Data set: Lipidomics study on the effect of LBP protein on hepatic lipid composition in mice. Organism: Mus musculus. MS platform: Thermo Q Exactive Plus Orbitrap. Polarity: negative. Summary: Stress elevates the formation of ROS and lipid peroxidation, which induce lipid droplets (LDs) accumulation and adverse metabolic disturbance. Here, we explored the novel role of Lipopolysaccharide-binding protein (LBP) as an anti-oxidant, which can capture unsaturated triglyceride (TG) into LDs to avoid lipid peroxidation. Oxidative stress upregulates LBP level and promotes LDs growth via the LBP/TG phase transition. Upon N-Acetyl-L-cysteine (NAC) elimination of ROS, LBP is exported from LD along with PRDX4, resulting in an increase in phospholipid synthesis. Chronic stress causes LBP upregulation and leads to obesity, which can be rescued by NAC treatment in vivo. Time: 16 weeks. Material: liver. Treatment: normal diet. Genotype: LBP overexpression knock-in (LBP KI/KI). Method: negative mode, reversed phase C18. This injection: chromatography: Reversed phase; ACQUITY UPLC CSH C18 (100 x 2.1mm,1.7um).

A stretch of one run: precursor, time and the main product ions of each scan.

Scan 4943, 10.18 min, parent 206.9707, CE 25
118.991	15
162.981	100
206.971	45

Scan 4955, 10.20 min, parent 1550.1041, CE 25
110.915	11
134.330	11
168.579	11
222.366	11
244.458	12
283.268	55
290.650	13
301.536	77
327.230	100
543.599	11
704.513	12
790.538	91
949.053	11
1054.094	12

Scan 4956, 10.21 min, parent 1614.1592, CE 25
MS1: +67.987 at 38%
168.041	4
255.231	28
259.241	6
281.247	100
283.262	34
301.551	3
303.231	94
304.234	4
480.308	5
508.337	9
744.550	75
745.552	5
794.565	74
795.568	6

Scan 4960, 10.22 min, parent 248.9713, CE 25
112.984	4
128.096	1
139.172	1
248.971	100

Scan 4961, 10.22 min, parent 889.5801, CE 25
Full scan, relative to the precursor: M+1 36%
96.958	16
106.939	5
128.958	17
129.974	7
241.010	25
283.263	28
307.262	20
419.254	17
581.303	11
723.745	6
889.576	100

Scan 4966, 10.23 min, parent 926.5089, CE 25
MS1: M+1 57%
112.984	36
283.234	11
283.263	35
299.114	8
327.230	83
338.141	8
480.311	10
559.261	8
790.534	100
858.515	12

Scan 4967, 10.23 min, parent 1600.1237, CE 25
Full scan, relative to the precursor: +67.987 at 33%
78.957	4
140.010	4
196.036	4
229.194	5
283.235	13
283.268	59
327.231	100
327.275	4
328.232	3
480.306	14
790.535	76
791.534	6

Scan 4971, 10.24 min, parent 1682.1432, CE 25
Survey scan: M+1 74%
112.984	100
172.312	16
564.927	18

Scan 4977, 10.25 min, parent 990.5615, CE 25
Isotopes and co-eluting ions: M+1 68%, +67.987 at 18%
112.984	100
180.971	9

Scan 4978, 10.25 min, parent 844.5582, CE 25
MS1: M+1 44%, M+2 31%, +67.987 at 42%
228.804	5
259.240	7
283.262	36
303.231	100
508.341	10
646.428	3
671.459	3
743.258	4
776.557	3
794.565	42

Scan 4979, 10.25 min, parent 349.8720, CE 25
126.903	9
325.795	2
349.872	100

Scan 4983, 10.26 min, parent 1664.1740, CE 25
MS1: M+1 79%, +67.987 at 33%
79.688	27
88.190	26
98.268	31
301.544	36
303.231	100
304.198	29
477.212	29
794.560	54
1366.867	41

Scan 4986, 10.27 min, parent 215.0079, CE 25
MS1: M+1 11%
214.959	1
215.008	100
215.127	1

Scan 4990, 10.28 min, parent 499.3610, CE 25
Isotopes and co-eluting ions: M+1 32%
83.934	6
125.095	95
187.096	43
216.877	7
243.122	48
255.231	100
261.132	53
321.218	7
356.870	9
430.869	7
475.070	7
499.365	53

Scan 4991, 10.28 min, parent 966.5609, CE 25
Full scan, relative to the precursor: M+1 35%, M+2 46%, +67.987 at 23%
112.984	100
180.971	9
341.292	4
722.720	3

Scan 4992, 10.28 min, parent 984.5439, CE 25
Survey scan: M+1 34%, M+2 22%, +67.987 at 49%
139.939	6
146.959	34
160.878	5
174.954	100
197.194	6
252.247	7
508.262	7

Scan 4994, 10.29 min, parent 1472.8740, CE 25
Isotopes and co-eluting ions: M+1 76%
135.505	28
144.890	31
155.643	27
158.273	26
209.169	31
306.083	100

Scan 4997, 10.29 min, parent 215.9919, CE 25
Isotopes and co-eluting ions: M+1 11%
144.007	2
215.992	100

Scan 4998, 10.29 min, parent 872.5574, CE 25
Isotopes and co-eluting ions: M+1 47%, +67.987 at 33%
112.984	100

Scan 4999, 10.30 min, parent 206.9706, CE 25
118.991	13
121.028	3
162.981	100
164.893	4
206.971	43

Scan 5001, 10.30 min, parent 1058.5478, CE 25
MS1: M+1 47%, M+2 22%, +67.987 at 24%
112.984	100
180.972	11
228.229	9
248.899	4
248.958	8
298.251	5

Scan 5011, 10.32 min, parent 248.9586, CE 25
112.984	100
180.911	16

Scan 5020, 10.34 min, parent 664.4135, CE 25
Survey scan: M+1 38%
126.903	100

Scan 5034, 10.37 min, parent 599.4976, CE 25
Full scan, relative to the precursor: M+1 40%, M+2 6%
80.986	91
220.918	78
225.176	82
341.068	89
358.344	100
361.207	86
478.983	85
511.584	98

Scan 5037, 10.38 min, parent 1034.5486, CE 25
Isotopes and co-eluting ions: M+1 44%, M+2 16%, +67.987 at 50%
112.984	100
180.971	11
248.898	4
248.959	6

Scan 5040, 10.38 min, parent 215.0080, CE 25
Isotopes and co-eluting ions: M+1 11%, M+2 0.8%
215.008	100
215.047	1
215.057	1

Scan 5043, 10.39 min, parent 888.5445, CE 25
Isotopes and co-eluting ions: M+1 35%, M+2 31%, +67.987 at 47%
102.955	100
275.180	4
279.231	5
421.755	4
770.571	5

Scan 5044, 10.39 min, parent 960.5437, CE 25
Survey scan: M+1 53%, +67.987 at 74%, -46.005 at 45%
118.964	4
146.959	36
174.954	100

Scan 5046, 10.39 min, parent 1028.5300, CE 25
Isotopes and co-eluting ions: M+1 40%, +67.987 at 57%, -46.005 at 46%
146.960	10
174.954	100
242.942	11

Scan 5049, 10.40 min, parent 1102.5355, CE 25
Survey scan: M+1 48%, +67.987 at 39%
95.970	7
112.984	100
180.971	21
248.958	23
362.433	9
506.121	8
694.969	9
730.013	10
848.626	9

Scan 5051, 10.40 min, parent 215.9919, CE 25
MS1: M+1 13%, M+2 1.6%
144.007	2
215.991	100

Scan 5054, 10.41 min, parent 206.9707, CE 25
118.991	14
162.981	100
206.971	45

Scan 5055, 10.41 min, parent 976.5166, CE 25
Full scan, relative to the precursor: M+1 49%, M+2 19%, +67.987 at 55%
92.971	4
102.947	45
112.855	4
145.940	6
146.937	100
190.926	47
273.861	4
309.328	4
428.929	4
670.917	4

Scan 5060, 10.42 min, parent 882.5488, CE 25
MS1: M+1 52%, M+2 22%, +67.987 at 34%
79.956	4
96.958	100

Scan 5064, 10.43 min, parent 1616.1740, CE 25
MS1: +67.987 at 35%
279.231	100
283.262	34
508.337	7
770.565	76
830.575	4

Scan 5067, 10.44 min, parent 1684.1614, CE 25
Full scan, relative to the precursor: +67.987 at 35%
112.984	100
279.231	18
283.262	6
770.564	14

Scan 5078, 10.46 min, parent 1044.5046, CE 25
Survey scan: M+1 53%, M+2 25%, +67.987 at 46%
102.947	41
146.937	100
174.954	12
190.927	92
504.780	9

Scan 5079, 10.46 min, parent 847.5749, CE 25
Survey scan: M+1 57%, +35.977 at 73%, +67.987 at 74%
230.994	70
279.230	100
341.834	76
444.772	85
523.585	68
587.279	85
591.674	74

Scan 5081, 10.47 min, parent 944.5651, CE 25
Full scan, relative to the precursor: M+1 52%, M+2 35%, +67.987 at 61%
110.924	8
115.920	17
130.982	57
158.977	100
179.794	8
179.993	10

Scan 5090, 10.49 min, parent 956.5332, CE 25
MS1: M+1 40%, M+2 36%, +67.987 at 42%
102.955	100
112.984	14
127.069	10
133.050	11
170.942	14
373.336	11
770.557	11

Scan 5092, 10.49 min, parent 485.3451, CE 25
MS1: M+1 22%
111.079	77
131.110	18
145.132	18
173.080	38
229.106	61
247.116	44
255.231	100
307.268	17
318.151	16
343.378	17
485.345	25

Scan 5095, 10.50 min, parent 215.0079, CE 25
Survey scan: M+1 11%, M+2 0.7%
215.008	100
215.047	1
215.057	1
215.127	1

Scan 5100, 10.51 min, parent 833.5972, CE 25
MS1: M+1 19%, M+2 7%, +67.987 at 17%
97.939	9
110.927	10
163.136	9
279.231	79
280.234	100
281.238	47
282.242	10
283.262	29
284.265	39
285.269	15
701.435	8
771.565	9
772.578	13
773.580	65

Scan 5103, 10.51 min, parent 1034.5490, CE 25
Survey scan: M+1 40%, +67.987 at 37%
95.858	10
112.984	100
139.860	11
174.955	17
421.407	11
503.555	13
898.502	25

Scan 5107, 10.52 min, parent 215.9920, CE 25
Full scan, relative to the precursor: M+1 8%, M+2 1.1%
144.007	2
215.991	100

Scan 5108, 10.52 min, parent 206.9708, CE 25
118.991	17
121.027	4
161.043	3
162.981	100
164.894	6
206.971	44

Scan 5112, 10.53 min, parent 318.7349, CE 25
79.682	1
79.686	1
132.825	1
137.879	1
301.535	4
318.735	100

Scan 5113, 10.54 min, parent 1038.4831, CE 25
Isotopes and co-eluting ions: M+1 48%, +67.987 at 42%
84.877	17
112.984	63
283.262	36
303.229	90
513.889	23
719.316	20
725.200	19
766.535	100
834.530	42
1030.249	23

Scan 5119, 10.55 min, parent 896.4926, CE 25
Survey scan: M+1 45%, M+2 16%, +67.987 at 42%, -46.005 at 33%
126.903	12
165.067	3
196.037	5
279.990	5
283.262	11
297.998	19
303.230	24
413.219	6
433.188	24
447.180	5
564.258	40
584.230	19
766.522	3
896.494	100

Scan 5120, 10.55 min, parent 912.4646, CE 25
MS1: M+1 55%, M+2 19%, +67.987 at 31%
78.958	8
126.903	13
283.262	10
285.977	38
299.956	7
303.231	10
534.225	14
536.245	55
552.237	23
554.198	10
556.206	10
580.231	100
600.200	29
820.455	88

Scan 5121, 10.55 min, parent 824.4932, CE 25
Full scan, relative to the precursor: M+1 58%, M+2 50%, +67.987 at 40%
121.926	3
128.106	3
196.035	4
259.240	7
283.262	40
303.231	100
480.307	6
726.433	4
766.533	34
824.492	43

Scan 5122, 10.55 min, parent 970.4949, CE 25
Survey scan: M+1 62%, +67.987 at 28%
110.927	5
112.984	33
124.908	5
203.856	5
227.281	15
241.783	5
259.244	6
283.262	40
303.231	100
310.314	5
437.658	4
480.307	10
766.535	98
834.523	13

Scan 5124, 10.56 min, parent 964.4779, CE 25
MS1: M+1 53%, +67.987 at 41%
87.868	6
146.960	8
174.954	35
201.902	6
288.854	8
297.999	10
303.231	12
433.190	11
460.460	8
564.257	26
584.228	7
591.261	6
896.492	100
916.103	7

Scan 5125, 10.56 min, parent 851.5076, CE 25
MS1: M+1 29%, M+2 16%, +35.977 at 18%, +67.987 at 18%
97.050	5
97.946	5
168.912	5
190.806	5
244.246	5
259.241	7
283.262	46
284.266	7
303.231	100
304.235	31
480.310	10
766.528	24
767.541	24
851.511	27

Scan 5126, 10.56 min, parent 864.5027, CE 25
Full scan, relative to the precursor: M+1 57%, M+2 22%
79.956	5
96.958	100
303.231	5
327.230	5
804.587	4

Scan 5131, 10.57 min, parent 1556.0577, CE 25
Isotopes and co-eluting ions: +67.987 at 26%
140.010	3
259.241	5
283.262	39
301.556	7
303.231	100
480.305	7
766.534	48

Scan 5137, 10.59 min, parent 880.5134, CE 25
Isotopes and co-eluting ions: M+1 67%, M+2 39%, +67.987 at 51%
283.266	15
301.215	14
303.232	43
353.133	9
417.215	9
480.306	10
548.282	28
766.530	11
770.327	7
850.044	9
880.518	100

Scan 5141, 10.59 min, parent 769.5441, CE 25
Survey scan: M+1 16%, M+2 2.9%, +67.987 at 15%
140.010	5
259.242	5
260.244	6
283.262	28
284.266	40
285.269	25
286.272	7
303.231	58
304.234	100
305.237	73
306.240	22
482.311	8
483.316	5
769.544	51

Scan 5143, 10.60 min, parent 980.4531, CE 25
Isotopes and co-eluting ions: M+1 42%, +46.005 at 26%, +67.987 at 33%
85.992	8
102.947	9
104.897	9
146.937	37
167.135	10
190.926	23
285.978	14
391.029	10
536.240	31
580.234	100
600.202	24
820.450	57
912.457	24

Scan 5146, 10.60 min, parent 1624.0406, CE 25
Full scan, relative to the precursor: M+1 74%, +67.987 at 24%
96.942	15
228.785	20
228.807	23
283.262	45
301.538	26
303.231	100
436.832	17
448.509	15
749.077	17
749.252	18
766.538	40
800.936	17
884.035	17
1030.701	17

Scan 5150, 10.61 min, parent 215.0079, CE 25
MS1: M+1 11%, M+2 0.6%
214.958	1
215.008	100
215.056	1

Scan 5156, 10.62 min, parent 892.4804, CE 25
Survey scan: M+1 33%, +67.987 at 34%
102.955	33
126.903	22
128.156	10
201.921	11
283.263	31
290.872	12
303.230	100
361.190	14
766.532	49
824.493	82

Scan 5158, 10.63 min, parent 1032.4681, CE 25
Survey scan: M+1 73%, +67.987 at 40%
123.830	12
174.954	67
316.807	15
563.466	12
564.261	13
894.602	13
896.494	100
929.096	13

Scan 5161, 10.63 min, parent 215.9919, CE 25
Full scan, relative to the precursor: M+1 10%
144.007	2
215.992	100

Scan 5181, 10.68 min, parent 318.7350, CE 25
112.984	2
138.905	2
175.005	2
178.024	2
318.735	100

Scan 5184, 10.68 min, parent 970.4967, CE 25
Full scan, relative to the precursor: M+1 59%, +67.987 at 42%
112.984	48
138.074	12
158.977	37
283.262	40
303.230	100
373.407	14
395.391	14
703.049	17
766.534	84
786.369	15

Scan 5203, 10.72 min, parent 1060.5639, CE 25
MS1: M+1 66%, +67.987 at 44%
112.984	100
180.972	11
248.962	6
355.883	5
502.769	5

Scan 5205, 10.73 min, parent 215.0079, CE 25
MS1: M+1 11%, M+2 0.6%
214.960	1
214.969	1
215.008	100
215.047	1
215.057	1

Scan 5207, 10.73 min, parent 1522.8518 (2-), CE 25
87.007	22
272.040	23
301.530	48
301.565	23
306.079	100
328.064	83
497.531	17
662.792	19
945.224	24
1147.779	28
1402.506	23
1454.880	80
1986.484	19
2675.025	21

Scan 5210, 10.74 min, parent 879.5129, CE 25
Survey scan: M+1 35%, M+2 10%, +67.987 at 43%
112.984	8
279.231	100
280.235	38
283.262	30
284.265	14
330.672	6
657.091	4
716.052	5
742.535	16
743.540	68
811.516	8

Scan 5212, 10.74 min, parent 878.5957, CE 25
112.984	6
196.038	3
279.231	100
283.262	32
480.305	7
570.201	7
742.536	75
810.524	11
878.599	37

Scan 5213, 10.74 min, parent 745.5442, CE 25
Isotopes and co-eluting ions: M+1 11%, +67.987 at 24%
110.929	4
140.010	5
279.231	65
280.234	100
280.269	6
281.238	62
282.242	17
283.262	17
284.266	30
285.269	22
286.272	9
620.291	4
699.472	24
745.545	46

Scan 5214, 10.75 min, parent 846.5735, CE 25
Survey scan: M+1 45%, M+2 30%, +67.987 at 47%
247.015	9
283.263	40
305.246	100
378.859	8
445.962	8
643.297	9
796.583	53

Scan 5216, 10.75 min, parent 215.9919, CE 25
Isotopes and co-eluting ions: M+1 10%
144.007	2
215.991	100

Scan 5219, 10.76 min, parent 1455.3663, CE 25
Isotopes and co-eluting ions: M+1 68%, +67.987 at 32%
75.007	6
87.007	33
89.023	6
101.023	9
113.023	7
116.034	8
154.049	6
158.044	16
218.065	7
262.091	7
306.081	100
620.597	5
944.696	5
1147.776	10

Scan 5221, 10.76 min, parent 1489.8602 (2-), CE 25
87.007	24
279.232	29
280.235	21
301.522	30
301.565	26
306.081	100
328.063	43
329.069	13
743.538	18
744.542	17
1147.782	13
1454.874	40
1455.851	20
2632.295	13

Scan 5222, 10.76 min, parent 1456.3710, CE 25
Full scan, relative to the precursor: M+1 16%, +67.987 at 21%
75.007	7
87.007	37
89.023	6
101.023	10
113.023	7
116.034	8
143.033	5
154.049	6
158.044	19
218.065	6
262.091	7
306.081	100
307.084	17
1148.783	10

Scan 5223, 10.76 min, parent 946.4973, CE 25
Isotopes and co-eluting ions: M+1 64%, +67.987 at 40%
110.930	5
112.984	32
153.017	3
203.124	3
279.231	100
283.262	35
480.312	7
725.780	5
742.534	88
810.525	18

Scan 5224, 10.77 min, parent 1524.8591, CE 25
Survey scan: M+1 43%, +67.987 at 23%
75.007	10
87.007	33
101.022	14
158.044	21
184.021	8
262.091	8
279.230	10
301.525	11
306.081	100
307.085	17
328.062	74
329.065	14
1148.773	14
1455.870	39

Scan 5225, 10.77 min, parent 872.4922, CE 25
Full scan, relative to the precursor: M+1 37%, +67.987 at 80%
96.959	9
112.984	14
126.903	5
152.995	5
243.171	5
279.232	31
283.264	10
297.999	19
327.230	12
409.190	16
560.229	17
564.261	27
872.494	100

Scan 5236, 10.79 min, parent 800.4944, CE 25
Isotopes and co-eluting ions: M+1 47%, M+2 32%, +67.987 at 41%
112.922	3
215.009	4
279.231	100
283.264	24
327.232	5
389.747	4
396.009	4
742.529	37
800.491	45

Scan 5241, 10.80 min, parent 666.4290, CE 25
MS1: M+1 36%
126.903	100
226.797	5

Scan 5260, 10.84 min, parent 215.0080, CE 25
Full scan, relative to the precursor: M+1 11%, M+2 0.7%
214.959	1
215.008	100
215.047	1
215.057	1
215.127	1

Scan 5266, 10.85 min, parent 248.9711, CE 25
112.984	100
136.908	3
180.911	14
248.971	93

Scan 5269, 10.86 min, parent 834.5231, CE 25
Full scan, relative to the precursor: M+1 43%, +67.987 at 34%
82.866	6
283.263	53
303.231	100
367.671	8
419.251	10
480.309	12
766.537	45
834.522	10

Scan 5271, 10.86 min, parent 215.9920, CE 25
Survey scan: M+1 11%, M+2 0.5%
144.007	2
215.992	100

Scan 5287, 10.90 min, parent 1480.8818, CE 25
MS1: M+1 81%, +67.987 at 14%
80.114	69
253.924	68
306.080	100
416.120	66
786.521	72

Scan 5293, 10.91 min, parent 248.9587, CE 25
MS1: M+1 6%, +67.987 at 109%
112.984	100
136.908	4
180.911	15

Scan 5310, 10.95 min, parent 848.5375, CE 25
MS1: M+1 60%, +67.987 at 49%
140.010	4
259.242	4
274.940	3
275.760	4
297.278	38
303.231	100
494.323	10
780.554	49

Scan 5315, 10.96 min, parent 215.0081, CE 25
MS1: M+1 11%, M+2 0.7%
214.959	1
214.969	1
215.008	100
215.046	1
215.057	1
215.126	1

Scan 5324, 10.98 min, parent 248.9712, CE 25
112.984	97
136.908	3
180.911	14
248.971	100
